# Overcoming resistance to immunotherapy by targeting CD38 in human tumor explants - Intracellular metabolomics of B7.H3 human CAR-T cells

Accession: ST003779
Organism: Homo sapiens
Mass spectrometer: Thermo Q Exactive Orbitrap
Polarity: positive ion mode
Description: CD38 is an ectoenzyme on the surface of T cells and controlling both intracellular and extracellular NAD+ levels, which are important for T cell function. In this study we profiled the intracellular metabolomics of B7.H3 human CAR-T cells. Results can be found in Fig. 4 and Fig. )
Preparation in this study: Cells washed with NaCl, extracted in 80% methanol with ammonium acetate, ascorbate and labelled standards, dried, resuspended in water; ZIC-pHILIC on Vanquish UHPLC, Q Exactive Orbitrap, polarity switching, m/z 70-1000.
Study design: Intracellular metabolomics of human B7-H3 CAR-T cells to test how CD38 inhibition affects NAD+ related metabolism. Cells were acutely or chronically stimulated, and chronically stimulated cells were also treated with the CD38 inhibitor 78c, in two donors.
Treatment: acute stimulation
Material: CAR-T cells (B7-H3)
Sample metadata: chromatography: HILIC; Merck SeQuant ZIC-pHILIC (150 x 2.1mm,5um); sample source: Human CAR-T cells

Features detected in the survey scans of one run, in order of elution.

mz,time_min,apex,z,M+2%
124.051,2.88,8.8e5,-,-
229.120,2.88,8.8e5,-,-
273.146,2.88,8.7e5,-,-
219.124,2.88,8.6e5,-,-
183.088,2.88,8.6e5,-,-
204.125,2.88,8.6e5,-,-
129.102,2.88,8.5e5,-,-
158.093,2.88,8.3e5,-,-
182.104,2.88,8.2e5,-,-
108.056,2.88,7.8e5,-,-
187.098,2.88,7.6e5,-,-
177.077,2.88,7.2e5,-,-
150.067,2.88,7.1e5,-,-
243.135,2.88,7.0e5,-,-
203.093,2.88,6.8e5,-,-
144.077,2.88,6.7e5,-,-
271.130,2.88,6.5e5,-,-
262.130,2.88,6.4e5,-,-
217.109,2.88,6.4e5,-,-
275.124,2.88,6.3e5,-,-
252.108,2.88,6.2e5,-,-
274.130,2.88,6.1e5,-,-
135.067,2.88,6.1e5,-,-
285.146,2.88,6.0e5,-,-
214.109,2.88,5.9e5,-,-
113.082,2.88,5.7e5,-,-
258.135,2.88,5.1e5,-,-
277.141,2.88,5.0e5,-,-
146.093,2.88,4.8e5,-,-
221.140,2.88,4.8e5,-,-
251.114,2.88,4.8e5,-,-
201.114,2.88,4.4e5,-,-
298.141,2.88,4.3e5,-,-
260.151,2.88,3.5e5,-,-
200.093,2.88,3.4e5,-,-
228.124,2.88,3.4e5,-,-
135.056,2.88,3.2e5,-,-
100.051,2.88,3.2e5,-,-
344.146,2.88,3.2e5,-,-
115.050,2.88,3.1e5,-,-
172.072,2.88,3.1e5,-,-
225.087,2.90,2.6e6,-,-
107.061,2.90,1.4e6,-,-
165.066,2.90,1.3e6,-,-
242.223,2.90,6.4e5,-,-
143.045,2.90,5.6e5,-,-
125.035,2.90,5.2e5,-,-
351.167,2.90,5.0e5,-,-
273.108,2.90,4.8e5,-,-
307.093,2.90,4.6e5,-,-
131.061,2.90,4.5e5,-,-
217.071,2.90,3.5e5,-,-
264.098,2.90,3.1e5,-,-
108.045,2.92,8.1e5,-,-
262.092,2.92,6.0e5,-,-
233.085,2.92,4.7e5,-,-
170.082,2.92,4.2e5,-,-
397.172,2.92,3.3e5,-,-
204.087,2.94,8.0e5,-,-
118.050,2.94,7.0e5,-,-
166.109,2.94,6.0e5,-,-
404.230,2.94,3.1e5,-,-
227.067,2.96,2.3e6,-,-
166.092,2.96,2.1e6,-,-
127.055,2.96,1.4e6,-,-
280.102,2.96,1.0e6,-,-
166.155,2.96,6.6e5,-,-
183.096,2.96,5.9e5,-,-
332.172,2.96,4.6e5,-,-
276.072,2.96,3.5e5,-,-
123.079,2.96,3.4e5,-,-
166.091,2.98,2.6e6,-,-
196.061,2.98,1.0e6,-,-
404.157,2.98,7.0e5,-,-
206.029,2.98,4.8e5,-,-
79.021,2.98,4.4e5,-,-
166.062,2.98,4.1e5,-,-
158.081,2.98,3.8e5,-,-
84.045,2.98,3.8e5,-,-
269.046,2.98,3.3e5,-,-
267.145,3.00,2.3e6,1,-
242.066,3.00,5.5e5,-,-
208.072,3.00,4.0e5,-,-
320.124,3.00,3.3e5,-,-
206.104,3.02,9.9e5,-,-
208.119,3.02,9.6e5,-,-
173.082,3.02,3.7e5,-,-
244.118,3.03,9.8e5,-,-
244.095,3.03,5.1e5,-,-
159.077,3.05,1.2e6,-,-
116.071,3.05,1.1e6,-,-
139.051,3.05,1.0e6,-,-
252.098,3.05,8.9e5,-,-
119.061,3.05,6.0e5,-,-
215.067,3.05,4.9e5,-,-
262.119,3.05,3.0e5,-,-
289.103,3.07,1.0e6,-,-
168.077,3.07,8.6e5,-,-
222.088,3.07,6.4e5,-,-
255.109,3.07,4.7e5,-,-
290.070,3.07,4.2e5,-,-
235.082,3.07,3.8e5,-,-
108.068,3.07,3.1e5,-,-
283.129,3.07,3.0e5,-,-
181.109,3.09,1.4e6,-,-
156.077,3.09,1.4e6,-,-
117.066,3.09,1.4e6,-,-
155.093,3.09,1.3e6,-,-
145.098,3.09,1.2e6,-,-
180.077,3.09,1.1e6,-,-
220.120,3.09,1.1e6,-,-
194.104,3.09,1.0e6,-,-
248.113,3.09,1.0e6,-,-
141.103,3.09,1.0e6,-,-
228.269,3.09,9.4e5,-,-
114.066,3.09,8.9e5,-,-
141.077,3.09,8.2e5,-,-
114.055,3.09,7.6e5,-,-
116.082,3.09,7.4e5,-,-
236.114,3.09,5.0e5,-,-
247.174,3.09,4.8e5,-,-
229.109,3.09,3.7e5,-,-
286.141,3.09,3.4e5,-,-
335.109,3.11,5.2e5,-,-
270.109,3.11,4.9e5,-,-
237.087,3.11,4.6e5,-,-
166.041,3.13,5.7e5,-,-
294.077,3.13,3.3e5,-,-
378.178,3.13,3.0e5,-,-
167.095,3.15,1.9e6,-,-
97.040,3.15,6.1e5,-,-
379.162,3.15,5.2e5,-,-
193.061,3.15,5.0e5,-,-
329.098,3.15,4.5e5,-,-
103.087,3.17,2.0e6,-,-
253.082,3.17,1.3e6,-,-
132.066,3.17,6.9e5,-,-
284.124,3.17,5.4e5,-,-
112.040,3.17,5.3e5,-,-
130.050,3.17,4.1e5,-,-
160.061,3.19,1.3e6,-,-
218.083,3.19,9.1e5,-,-
296.061,3.19,8.1e5,-,-
230.103,3.19,7.7e5,-,-
162.076,3.19,5.8e5,-,-
210.124,3.19,3.9e5,-,-
181.061,3.19,3.5e5,-,-
144.982,3.21,2.5e6,-,-
339.130,3.21,2.1e6,1,-
168.066,3.21,1.6e6,-,-
246.098,3.21,1.4e6,1,-
234.097,3.21,1.2e6,-,-
146.981,3.21,1.2e6,-,-
174.076,3.21,1.1e6,-,-
313.103,3.21,8.2e5,-,-
218.066,3.21,7.0e5,-,-
216.051,3.23,1.8e6,1,-
156.029,3.23,5.2e5,-,-
150.055,3.23,4.5e5,-,-
156.066,3.25,2.5e6,-,-
257.114,3.25,1.8e6,-,-
224.103,3.25,1.1e6,-,-
235.069,3.25,6.7e5,-,-
160.087,3.25,5.5e5,-,-
198.076,3.25,5.0e5,-,-
253.129,3.25,3.9e5,-,-
144.102,3.25,3.3e5,-,-
198.124,3.25,3.2e5,-,-
185.085,3.25,3.1e5,-,-
259.093,3.25,3.0e5,-,-
256.130,3.27,7.8e5,-,-
324.119,3.27,3.3e5,-,-
173.056,3.27,3.3e5,-,-
171.149,3.31,8.2e5,-,-
248.077,3.31,8.0e5,-,-
172.061,3.33,1.8e6,-,-
166.091,3.33,1.3e6,-,-
230.066,3.33,5.1e5,-,-
268.093,3.33,4.6e5,-,-
249.087,3.33,3.0e5,-,-
166.092,3.35,1.3e6,-,-
325.103,3.35,5.1e5,-,-
205.082,3.36,1.9e6,-,-
244.155,3.36,3.8e5,-,-
321.120,3.38,8.2e5,-,-
255.098,3.38,8.2e5,-,-
187.108,3.40,1.2e6,-,-
301.103,3.40,1.1e6,-,-
185.056,3.40,7.9e5,-,-
303.071,3.40,4.0e5,-,-
212.056,3.40,3.9e5,-,-
316.114,3.40,3.0e5,-,-
155.093,3.42,2.0e6,-,-
117.066,3.42,1.8e6,-,-
115.087,3.42,1.6e6,-,-
181.109,3.42,1.6e6,-,-
145.097,3.42,1.5e6,-,-
131.082,3.42,1.3e6,-,-
185.103,3.42,7.1e5,-,-
260.077,3.42,3.9e5,-,-
100.039,3.42,3.2e5,-,-
279.146,3.42,3.0e5,-,-
167.094,3.44,1.8e6,-,-
308.124,3.44,5.3e5,-,-
474.190,3.44,4.7e5,-,-
217.071,3.44,4.3e5,-,-
271.064,3.44,3.4e5,-,-
255.034,3.44,3.4e5,-,-
326.126,3.46,2.3e6,1,-
239.066,3.46,2.2e6,1,-
272.061,3.46,1.5e6,-,-
314.135,3.46,8.6e5,-,-
430.099,3.46,7.3e5,-,-
325.129,3.46,6.5e5,-,-
245.077,3.46,6.4e5,-,-
277.016,3.46,4.9e5,-,-
261.048,3.46,4.8e5,-,-
128.034,3.46,3.9e5,-,-
312.119,3.46,3.7e5,-,-
429.103,3.46,3.0e5,-,-
343.131,3.48,1.7e6,1,-
274.092,3.48,7.2e5,-,-
127.081,3.48,4.0e5,-,-
278.075,3.48,3.7e5,-,-
201.087,3.50,2.5e6,-,-
207.124,3.50,2.3e6,1,-
169.109,3.50,1.4e6,-,-
128.082,3.50,1.4e6,-,-
139.098,3.50,1.4e6,-,-
123.067,3.50,1.2e6,-,-
217.120,3.50,1.1e6,-,-
246.135,3.50,1.1e6,-,-
221.104,3.50,7.1e5,-,-
99.092,3.50,6.2e5,-,-
131.163,3.50,5.5e5,-,-
271.130,3.50,4.7e5,-,-
363.130,3.50,3.2e5,-,-
179.093,3.52,2.6e6,-,-
95.060,3.52,2.2e6,-,-
155.093,3.52,2.1e6,-,-
149.082,3.52,1.9e6,-,-
126.103,3.52,1.8e6,-,-
111.092,3.52,1.7e6,-,-
165.114,3.52,1.6e6,-,-
145.097,3.52,1.5e6,-,-
165.077,3.52,1.4e6,-,-
142.098,3.52,1.2e6,-,-
242.114,3.52,1.2e6,-,-
117.066,3.52,1.2e6,-,-
115.087,3.52,1.2e6,-,-
141.077,3.52,1.2e6,-,-
87.092,3.52,1.2e6,-,-
114.066,3.52,1.1e6,-,-
176.093,3.52,1.0e6,-,-
216.125,3.52,9.7e5,-,-
211.119,3.52,9.4e5,-,-
168.077,3.52,9.4e5,-,-
153.077,3.52,9.3e5,-,-
204.124,3.52,7.9e5,-,-
250.130,3.52,7.6e5,-,-
247.130,3.52,7.6e5,-,-
222.135,3.52,7.2e5,-,-
233.115,3.52,6.7e5,-,-
209.140,3.52,6.2e5,-,-
286.140,3.52,5.9e5,-,-
217.109,3.52,4.6e5,-,-
84.056,3.52,4.5e5,-,-
182.129,3.52,4.3e5,-,-
230.115,3.52,4.2e5,-,-
333.120,3.52,4.2e5,-,-
174.103,3.52,4.0e5,-,-
276.146,3.52,4.0e5,-,-
254.160,3.52,3.8e5,-,-
100.051,3.52,3.6e5,-,-
198.124,3.52,3.6e5,-,-
157.072,3.52,3.3e5,-,-
299.135,3.52,3.1e5,-,-
127.091,3.54,6.0e5,-,-
120.068,3.54,4.4e5,-,-
129.091,3.54,3.3e5,-,-
144.066,3.56,1.5e6,-,-
127.050,3.56,1.3e6,-,-
127.082,3.56,7.8e5,-,-
186.089,3.56,5.8e5,-,-
206.066,3.56,3.3e5,-,-
269.100,3.56,3.1e5,-,-
163.098,3.58,2.6e6,-,-
220.120,3.58,2.0e6,-,-
168.113,3.58,1.9e6,-,-
175.098,3.58,1.9e6,-,-
181.109,3.58,1.8e6,-,-
150.103,3.58,1.7e6,-,-
208.119,3.58,1.6e6,-,-
206.104,3.58,1.5e6,-,-
164.093,3.58,1.5e6,-,-
197.104,3.58,1.5e6,-,-
144.113,3.58,1.5e6,-,-
202.109,3.58,1.5e6,-,-
150.066,3.58,1.5e6,-,-
209.103,3.58,1.4e6,-,-
178.109,3.58,1.4e6,-,-
177.114,3.58,1.4e6,-,-
191.093,3.58,1.3e6,-,-
194.104,3.58,1.3e6,-,-
232.119,3.58,1.3e6,-,-
153.114,3.58,1.2e6,-,-
218.104,3.58,1.1e6,-,-
223.119,3.58,1.1e6,-,-
161.082,3.58,1.1e6,-,-
134.072,3.58,9.7e5,-,-
234.135,3.58,9.2e5,-,-
183.088,3.58,9.1e5,-,-
158.093,3.58,9.1e5,-,-
180.113,3.58,8.9e5,-,-
259.130,3.58,8.9e5,-,-
116.082,3.58,8.7e5,-,-
189.114,3.58,8.7e5,-,-
142.061,3.58,8.6e5,-,-
144.077,3.58,8.3e5,-,-
195.088,3.58,8.3e5,-,-
124.051,3.58,7.7e5,-,-
177.077,3.58,7.7e5,-,-
129.066,3.58,7.0e5,-,-
89.071,3.58,6.5e5,-,-
172.108,3.58,6.4e5,-,-
181.072,3.58,6.1e5,-,-
207.088,3.58,6.0e5,-,-
156.113,3.58,6.0e5,-,-
287.124,3.58,5.8e5,-,-
146.093,3.58,5.3e5,-,-
113.067,3.58,5.1e5,-,-
275.125,3.58,4.9e5,-,-
251.114,3.58,3.9e5,-,-
269.125,3.58,3.6e5,-,-
256.093,3.60,2.1e6,-,-
142.050,3.60,1.3e6,-,-
273.120,3.60,4.6e5,-,-
225.135,3.62,1.2e6,-,-
138.055,3.62,1.1e6,-,-
128.084,3.62,6.9e5,-,-
285.108,3.62,6.1e5,-,-
166.050,3.62,5.0e5,-,-
185.101,3.62,4.6e5,-,-
110.060,3.62,3.6e5,-,-
169.097,3.64,1.5e6,-,-
128.071,3.64,1.3e6,-,-
182.045,3.64,9.5e5,-,-
127.082,3.64,7.5e5,-,-
127.083,3.64,7.2e5,-,-
185.084,3.64,5.5e5,-,-
110.024,3.64,5.3e5,-,-
73.040,3.64,4.6e5,-,-
337.114,3.64,4.4e5,-,-
177.027,3.64,4.3e5,-,-
110.080,3.64,4.3e5,-,-
224.053,3.64,4.2e5,-,-
342.140,3.64,3.7e5,-,-
126.075,3.64,3.6e5,-,-
139.050,3.66,1.8e6,-,-
232.155,3.66,1.8e6,-,-
169.050,3.66,9.4e5,-,-
114.068,3.66,8.3e5,-,-
138.019,3.66,4.6e5,-,-
260.114,3.66,3.4e5,-,-
185.100,3.66,3.1e5,-,-
145.072,3.68,2.3e6,-,-
235.069,3.70,1.4e6,-,-
196.080,3.70,3.8e5,-,-
165.066,3.71,1.1e6,-,-
177.066,3.71,7.3e5,-,-
116.046,3.71,7.1e5,-,-
113.068,3.71,5.8e5,-,-
227.055,3.71,3.7e5,-,-
126.055,3.73,1.8e6,-,-
229.119,3.73,1.5e6,1,-
118.123,3.73,1.3e6,-,-
140.107,3.73,6.7e5,-,-
153.066,3.75,1.8e6,-,-
152.071,3.75,1.2e6,-,-
271.075,3.75,6.7e5,-,-
215.055,3.75,3.2e5,-,-
242.284,3.77,1.2e6,-,-
119.082,3.77,6.4e5,-,-
432.115,3.77,3.2e5,-,-
269.047,3.77,3.1e5,-,-
179.093,3.79,2.5e6,-,-
125.082,3.79,2.4e6,-,-
163.098,3.79,2.2e6,-,-
156.077,3.79,2.2e6,-,-
193.109,3.79,2.1e6,-,-
126.066,3.79,2.1e6,-,-
155.093,3.79,2.1e6,-,-
149.082,3.79,2.0e6,-,-
145.097,3.79,2.0e6,-,-
169.109,3.79,1.9e6,-,-
123.067,3.79,1.9e6,-,-
103.087,3.79,1.8e6,-,-
117.066,3.79,1.8e6,-,-
167.093,3.79,1.6e6,-,-
181.109,3.79,1.6e6,-,-
